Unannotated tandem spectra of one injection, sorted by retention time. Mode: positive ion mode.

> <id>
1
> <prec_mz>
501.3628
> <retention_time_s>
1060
226.9527: 100%
441.3080: 75%
294.9428: 57%
442.2791: 32%
499.2934: 31%
362.9300: 30%
215.0430: 30%
483.3228: 30%
170.0426: 29%
364.9222: 28%
441.2437: 28%
144.9265: 27%
296.2363: 27%
265.9818: 27%
355.3582: 27%
495.7859: 27%
466.3128: 26%
399.2134: 25%
184.8870: 25%
188.1121: 25%
227.9534: 25%
265.9559: 25%
467.7280: 25%
401.4396: 24%
450.6633: 24%
499.5692: 24%
211.0049: 24%
300.9794: 24%

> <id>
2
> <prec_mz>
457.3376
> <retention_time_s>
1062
455.3157: 100%
455.2776: 34%
445.8375: 32%
364.2491: 31%
339.2892: 31%
158.9668: 29%
287.1528: 29%
120.0040: 28%
306.8955: 27%
355.3427: 26%
103.0608: 25%
445.2578: 25%
171.0952: 24%
304.9807: 24%
132.9839: 23%
240.7847: 23%
327.3737: 23%
335.1334: 23%
384.2864: 23%
273.7142: 22%
178.0430: 20%
315.2046: 20%
415.3766: 20%
181.0568: 20%
228.9952: 20%
329.1336: 20%
240.2075: 19%
347.1954: 19%

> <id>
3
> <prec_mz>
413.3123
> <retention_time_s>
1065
410.2649: 100%
157.9470: 81%
409.9585: 81%
226.9516: 79%
291.0618: 73%
347.3179: 71%
328.1630: 69%
330.9597: 67%

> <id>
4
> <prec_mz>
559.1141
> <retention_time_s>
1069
555.8646: 100%
262.8616: 54%
158.9568: 49%
125.8564: 43%
408.8834: 42%
402.9483: 41%
555.3472: 40%
318.9049: 40%
556.3800: 40%
545.2198: 39%
117.1001: 37%
421.9052: 37%
352.9094: 36%
518.4922: 36%
526.3035: 36%
281.0438: 34%
261.1025: 33%
556.8774: 33%
423.2924: 33%
495.2806: 33%
557.4177: 33%
377.0440: 32%
392.7176: 32%
354.2632: 31%
377.2521: 31%
512.9686: 31%
535.9733: 31%
339.2638: 30%

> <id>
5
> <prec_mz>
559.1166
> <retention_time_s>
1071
554.9764: 100%
252.8766: 83%
470.5514: 68%
468.3820: 65%
184.8881: 63%
200.9076: 61%
557.3491: 58%
249.0800: 56%
537.9979: 56%
493.1165: 55%
351.1939: 53%
421.0142: 53%
377.9410: 52%
307.2618: 51%
306.1219: 49%
414.8130: 49%
543.4734: 46%
352.9007: 45%
421.9091: 45%
333.3976: 43%
510.9596: 43%
526.3397: 43%
155.0933: 42%
344.0834: 42%
470.8148: 42%
554.3014: 42%
182.9419: 41%
553.9594: 41%

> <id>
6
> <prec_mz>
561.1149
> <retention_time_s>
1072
559.1299: 100%
559.3916: 24%
507.2769: 7%
176.1417: 6%
361.9696: 6%
527.9346: 6%
381.7077: 6%
254.9509: 6%
403.2838: 6%
453.3161: 6%
473.2625: 6%
291.8910: 5%
422.2608: 5%
486.0172: 5%
203.0887: 5%
469.3812: 5%
556.0460: 5%
158.9568: 5%
321.0624: 5%
531.1730: 5%
558.1555: 5%
405.2007: 5%
460.6602: 5%
559.6095: 5%
419.1620: 5%
317.0839: 4%
495.0987: 4%

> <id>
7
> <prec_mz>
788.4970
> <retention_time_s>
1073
185.9876: 100%
366.2924: 88%
308.1945: 79%
214.1333: 72%
621.8257: 72%
361.2433: 69%
759.8356: 69%
275.0598: 68%
300.9657: 68%
369.2928: 68%
506.2611: 68%
191.1189: 67%
186.0078: 65%
567.0223: 65%
586.1444: 65%
132.9841: 64%
327.2361: 62%
505.1055: 62%
785.4234: 62%
65.0890: 61%
226.9483: 61%
373.2123: 61%
144.1895: 58%
638.7909: 58%
738.8154: 58%
265.9397: 57%
507.2537: 57%
614.6298: 57%

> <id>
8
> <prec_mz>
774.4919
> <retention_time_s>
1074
158.9620: 100%
226.9487: 93%
774.4977: 84%
441.2939: 77%
401.9543: 65%
430.9018: 60%
697.2811: 60%
174.9862: 59%
268.9572: 59%
451.2509: 59%
466.3301: 57%
573.7679: 57%
266.9729: 56%
581.1626: 55%
319.1789: 53%
448.2665: 53%
200.9530: 52%
289.1602: 52%
724.9068: 52%
603.5428: 51%
771.8215: 51%
721.5986: 50%
472.8215: 49%
672.9516: 49%
218.9176: 48%
514.1959: 48%
772.6196: 48%
243.0575: 47%

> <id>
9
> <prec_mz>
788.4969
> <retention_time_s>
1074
399.2095: 100%
137.1385: 88%
375.9240: 76%
327.2407: 75%
753.8226: 75%
335.8664: 73%
728.4153: 73%
315.1695: 72%
389.2031: 69%
746.4609: 69%
754.3200: 69%
250.1812: 67%
447.9038: 67%
291.2216: 66%
373.1967: 66%
513.4375: 66%
611.9183: 66%
371.1691: 64%
375.3068: 64%
577.4828: 64%
642.3268: 64%
723.9473: 64%
786.6673: 64%
196.9997: 63%
320.8623: 63%
759.8845: 63%
443.2904: 61%
124.9225: 60%

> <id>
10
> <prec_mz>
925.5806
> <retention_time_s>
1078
922.0127: 100%
923.0068: 37%
924.0237: 13%
565.9892: 11%
265.9595: 10%
441.2979: 9%
775.3585: 9%
249.0582: 9%
347.3106: 9%
374.9097: 9%
790.0335: 9%
151.1526: 8%
362.9171: 8%
469.9516: 8%
261.1185: 8%
320.8622: 8%
767.5303: 8%
351.1531: 8%
359.1465: 8%
427.2822: 8%
461.9943: 7%
833.0943: 7%
921.7289: 7%
205.0479: 7%
766.5325: 7%
789.5352: 7%
864.3540: 7%
462.7947: 7%

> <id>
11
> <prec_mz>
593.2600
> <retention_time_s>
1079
173.0770: 100%
533.2499: 51%
534.2564: 30%
590.4045: 27%
447.2234: 21%
174.0789: 20%
461.2330: 20%
591.2700: 17%
243.1596: 16%
204.1396: 15%
566.1877: 14%
519.7164: 13%
571.2383: 13%
173.0561: 13%
520.4426: 12%
591.2193: 12%
460.2333: 12%
505.2240: 12%
515.2247: 12%
544.9964: 12%
308.8933: 12%
493.2668: 12%
537.2455: 12%
589.3961: 12%
591.3730: 12%
464.4573: 11%
494.2531: 11%
129.9872: 11%

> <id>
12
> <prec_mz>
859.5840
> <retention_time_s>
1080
441.2949: 100%
442.2995: 41%
856.4907: 16%
857.5063: 11%
788.5273: 11%
789.5154: 10%
441.2410: 10%
484.2763: 10%
244.1692: 10%
189.0247: 9%
397.0045: 9%
788.5151: 9%
173.9868: 9%
533.0551: 9%
793.5358: 9%
400.3788: 8%
446.8634: 8%
754.5049: 8%
635.6644: 8%
185.9882: 8%
226.9514: 8%
722.3032: 8%
440.3027: 7%
220.2193: 7%
665.4738: 7%
846.4346: 7%
760.6079: 7%
795.5422: 7%

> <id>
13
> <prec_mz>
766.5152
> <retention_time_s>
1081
603.5302: 100%
164.0089: 91%
625.5143: 81%
604.5377: 60%
265.2476: 55%
441.2249: 34%
180.9710: 30%
626.5193: 27%
321.1335: 23%
459.2699: 23%
107.9260: 22%
195.0042: 22%
299.8865: 22%
409.2452: 22%
467.8047: 22%
609.3170: 22%
763.5043: 22%
177.1675: 22%
184.8907: 22%
255.9401: 21%
165.1235: 21%
347.3057: 21%
521.2873: 21%
693.4481: 21%
205.2016: 20%
731.8458: 20%
120.9659: 20%
145.9940: 19%

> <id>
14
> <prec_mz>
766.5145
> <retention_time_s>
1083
625.5150: 100%
603.5306: 79%
164.0053: 60%
763.5137: 52%
604.5341: 40%
442.2379: 31%
441.2342: 29%
265.2502: 29%
651.5353: 29%
460.2543: 26%
626.5180: 26%
319.2140: 25%
175.1255: 25%
95.0860: 24%
227.1315: 24%
628.5286: 23%
377.3801: 23%
443.9902: 23%
525.8465: 23%
564.5217: 23%
565.2881: 23%
625.3489: 23%
700.4161: 23%
165.0139: 22%
442.2932: 22%
120.9626: 22%
254.9731: 21%
145.9946: 20%

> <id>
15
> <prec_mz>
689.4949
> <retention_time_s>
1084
226.9543: 100%
686.4401: 100%
551.5038: 98%
552.4970: 86%
687.5897: 79%
687.4677: 73%
269.9629: 69%
437.8001: 68%
124.9801: 64%
332.9213: 61%
668.4395: 61%
217.1081: 60%
582.5824: 60%
679.5325: 55%
200.1745: 54%
351.3353: 54%
604.0695: 54%
668.0279: 54%
551.5627: 53%
629.1669: 52%
537.2404: 51%
680.2553: 51%
685.4130: 51%
523.2885: 49%
175.0938: 48%
225.2215: 48%
318.2968: 48%
669.2631: 48%

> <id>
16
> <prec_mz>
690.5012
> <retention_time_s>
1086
687.4399: 100%
551.4995: 88%
688.3204: 79%
247.8278: 74%
384.3873: 72%
680.9354: 72%
90.8771: 71%
153.0498: 71%
317.9808: 71%
684.9042: 71%
337.1400: 68%
446.7999: 68%
272.9635: 67%
449.6655: 67%
461.7239: 65%
211.0853: 64%
687.2816: 64%
688.4331: 64%
597.5464: 62%
623.6370: 62%
219.0922: 61%
109.0954: 60%
327.2941: 60%
575.4554: 60%
590.3041: 60%
417.9398: 58%
552.5046: 58%
401.8934: 56%

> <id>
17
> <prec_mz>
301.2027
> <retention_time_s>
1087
301.2067: 100%
283.1735: 17%
146.1918: 12%
277.2688: 12%
299.0998: 11%
130.0575: 10%
299.2100: 10%
167.1940: 9%
161.0691: 9%
198.9711: 9%
233.0550: 9%
240.1456: 8%
165.9558: 8%
191.8621: 8%
211.9278: 8%
240.2444: 8%
258.2404: 7%

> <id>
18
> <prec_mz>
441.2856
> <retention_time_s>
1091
438.2418: 100%
439.2408: 87%
321.7937: 79%
272.2834: 76%
315.6639: 71%
189.0137: 69%
352.6723: 69%
372.8386: 69%
409.1404: 66%
438.4074: 64%
255.9273: 63%
265.9489: 63%
383.2878: 63%
422.2808: 61%
431.3014: 61%
330.8472: 60%
337.1293: 59%
373.2769: 59%
425.2186: 59%
173.0743: 57%
184.2092: 57%
254.8934: 57%
374.1773: 57%
439.2776: 57%
289.0411: 56%
316.1526: 56%
375.3757: 56%
438.9872: 56%

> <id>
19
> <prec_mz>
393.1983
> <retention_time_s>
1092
391.2069: 100%
391.2933: 92%
198.9991: 87%
351.9774: 84%
356.6570: 82%
325.2413: 78%
232.1564: 76%
167.0422: 75%
193.0827: 71%
331.1821: 71%
107.9632: 70%
349.1897: 70%
297.1752: 68%
337.1329: 65%
350.2766: 65%
141.0160: 62%
169.0755: 62%
181.0647: 62%
390.2870: 62%
200.9977: 59%
276.7818: 59%
376.2014: 59%
390.3618: 59%
131.1402: 57%
184.9908: 57%
391.2657: 57%
234.8452: 56%
252.1046: 56%

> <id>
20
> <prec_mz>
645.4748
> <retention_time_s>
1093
263.8627: 100%
643.2667: 98%
332.8634: 85%
201.8566: 77%
514.8225: 77%
225.1183: 76%
132.9793: 74%
643.3810: 73%
604.2510: 71%
569.3748: 70%
477.2108: 68%
551.3060: 68%
599.9614: 68%
643.4163: 68%
325.8700: 67%
405.1164: 67%
642.3868: 67%
623.6228: 65%
375.2101: 64%
612.9276: 64%
158.1071: 62%
281.9384: 62%
441.3016: 62%
642.5027: 61%
182.1888: 59%
184.8907: 59%
200.8652: 59%
520.8785: 59%

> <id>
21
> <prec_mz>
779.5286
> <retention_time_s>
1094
301.2108: 100%
775.5952: 94%
346.9066: 92%
293.1577: 91%
777.5735: 89%
777.0449: 80%
245.2252: 78%
313.1974: 78%
359.2787: 77%
362.2086: 77%
409.2258: 77%
745.0013: 77%
417.9327: 75%
620.8433: 72%
118.1215: 70%
709.6077: 69%
737.0310: 69%
682.4390: 67%
367.2911: 66%
616.8524: 64%
386.9174: 62%
406.0069: 62%
195.0935: 61%
210.9904: 61%
473.1201: 59%
573.1434: 59%
748.4715: 59%
394.8824: 58%

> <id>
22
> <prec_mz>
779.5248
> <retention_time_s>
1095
264.1636: 100%
616.8964: 95%
776.4451: 95%
545.3777: 85%
634.9777: 84%
777.5883: 84%
463.1971: 79%
530.8658: 77%
777.3994: 77%
360.2865: 75%
346.2023: 74%
184.0798: 72%
358.1588: 72%
619.5247: 72%
365.1045: 70%
594.2676: 70%
640.8495: 70%
647.4521: 70%
776.5029: 70%
499.3197: 69%
624.7969: 69%
713.1800: 69%
248.9827: 67%
430.9146: 67%
599.6512: 66%
617.4749: 66%
129.9827: 64%
566.3348: 64%

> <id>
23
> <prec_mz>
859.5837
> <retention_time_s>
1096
441.2976: 100%
442.2981: 43%
788.5315: 14%
443.3051: 13%
465.3587: 13%
437.2220: 12%
857.5769: 11%
253.7796: 11%
788.9409: 10%
315.1537: 10%
401.2120: 10%
359.2294: 10%
441.3561: 10%
441.4065: 9%
800.4718: 9%
371.1652: 9%
397.1200: 9%
840.6026: 9%
857.4984: 9%
580.8406: 8%
382.9649: 8%
527.1119: 8%
788.7061: 8%
351.1717: 8%
685.2128: 8%
430.9104: 8%
612.2924: 8%
790.9717: 8%

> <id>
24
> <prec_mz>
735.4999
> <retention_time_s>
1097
733.5458: 100%
609.7138: 52%
664.4627: 48%
590.5129: 46%
466.2046: 44%
527.2119: 44%
718.5475: 44%
138.1050: 43%
494.9168: 42%
253.1297: 41%
602.9990: 40%
95.0821: 39%
733.0310: 39%
418.9254: 39%
497.9014: 39%
198.1157: 37%
232.9822: 37%
318.2331: 37%
353.8134: 37%
429.2795: 37%
233.2314: 36%
442.8961: 36%
619.1968: 36%
733.3567: 35%
177.1172: 34%
664.3088: 34%
695.6356: 34%
164.0102: 33%

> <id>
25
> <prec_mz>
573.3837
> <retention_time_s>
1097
226.9455: 100%
129.9849: 94%
309.2780: 83%
428.3027: 82%
537.9837: 82%
294.9388: 80%
486.5787: 74%
570.4492: 74%
149.0187: 73%
261.1279: 70%
426.9402: 68%
377.2021: 65%
469.8217: 64%
559.4255: 64%
200.8652: 61%
236.1128: 61%
265.9597: 61%
302.7530: 61%
303.1445: 59%
326.2150: 59%
359.1725: 59%
441.3015: 59%
381.0816: 56%
533.9700: 56%
202.0121: 55%
399.0417: 55%
490.1460: 53%
528.0029: 53%

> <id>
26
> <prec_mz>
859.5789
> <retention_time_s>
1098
441.2955: 100%
442.2987: 25%
150.9787: 11%
443.2994: 11%
526.6865: 10%
303.9872: 10%
369.0511: 9%
789.5142: 9%
679.4513: 8%
779.0145: 8%
232.9761: 8%
277.1297: 8%
350.1649: 8%
164.9317: 8%
185.9912: 8%
444.3004: 8%
626.1005: 7%
247.0922: 7%
327.2260: 7%
610.8890: 7%
842.9233: 7%
843.8366: 7%
441.2261: 7%
412.1212: 7%
428.1544: 7%
725.8918: 7%
847.7787: 7%
349.2009: 6%

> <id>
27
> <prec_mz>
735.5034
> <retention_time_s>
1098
731.5507: 100%
529.4213: 91%
591.5312: 89%
592.5365: 88%
567.4664: 83%
392.3225: 80%
568.4009: 80%
733.5461: 80%
525.3484: 77%
721.6257: 77%
590.5114: 75%
731.3392: 75%
589.5306: 74%
341.2752: 72%
732.9711: 71%
469.8428: 69%
529.2151: 68%
539.7298: 68%
631.5455: 68%
352.8815: 66%
468.8166: 66%
135.1154: 65%
295.2771: 65%
730.8979: 65%
132.9884: 63%
251.1226: 63%
677.5583: 63%
690.0552: 63%

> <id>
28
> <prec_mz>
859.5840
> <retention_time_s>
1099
441.2944: 100%
442.2929: 33%
855.5444: 18%
856.5360: 14%
788.5172: 12%
295.3182: 12%
129.9870: 12%
258.9612: 12%
443.3042: 12%
267.0665: 10%
745.5536: 10%
153.0597: 10%
243.9389: 10%
123.0163: 10%
284.2221: 10%
306.9927: 10%
441.1615: 10%
810.1859: 10%
687.8192: 9%
89.0890: 9%
381.1124: 9%
197.1613: 9%
327.2149: 9%
333.9898: 9%
662.8674: 9%
391.8456: 9%
301.1583: 9%
388.8568: 9%

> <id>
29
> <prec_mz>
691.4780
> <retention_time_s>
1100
551.5046: 100%
689.5117: 84%
309.2010: 58%
213.1815: 54%
499.6618: 54%
578.3292: 54%
266.1827: 52%
486.9301: 52%
221.2248: 51%
385.2310: 48%
463.1924: 48%
218.1036: 47%
552.5144: 47%
273.1743: 46%
302.2095: 46%
316.1947: 46%
553.5031: 45%
543.1019: 44%
670.5670: 44%
200.9498: 43%
689.3307: 43%
415.3115: 42%
416.2003: 42%
457.1422: 42%
265.7315: 41%
321.2263: 41%
356.9278: 41%
552.2972: 41%

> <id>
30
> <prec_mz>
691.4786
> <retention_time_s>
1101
552.5081: 100%
551.5032: 97%
689.5252: 59%
159.1125: 57%
484.9650: 57%
308.8901: 56%
384.2438: 54%
111.1153: 53%
380.6860: 53%
217.1086: 52%
271.0831: 52%
641.5807: 52%
273.1845: 49%
630.9968: 48%
689.4694: 48%
458.3267: 47%
461.2931: 47%
229.1430: 46%
485.0878: 46%
531.2743: 46%
214.1274: 45%
557.9631: 45%
277.6937: 44%
330.2688: 44%
659.3990: 44%
98.9799: 43%
687.4695: 43%
261.1380: 42%

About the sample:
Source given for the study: Microbial and fungal isolates from lichen
MS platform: maXis
Material: agar culture extract
Project: Lichen isolates
MassIVE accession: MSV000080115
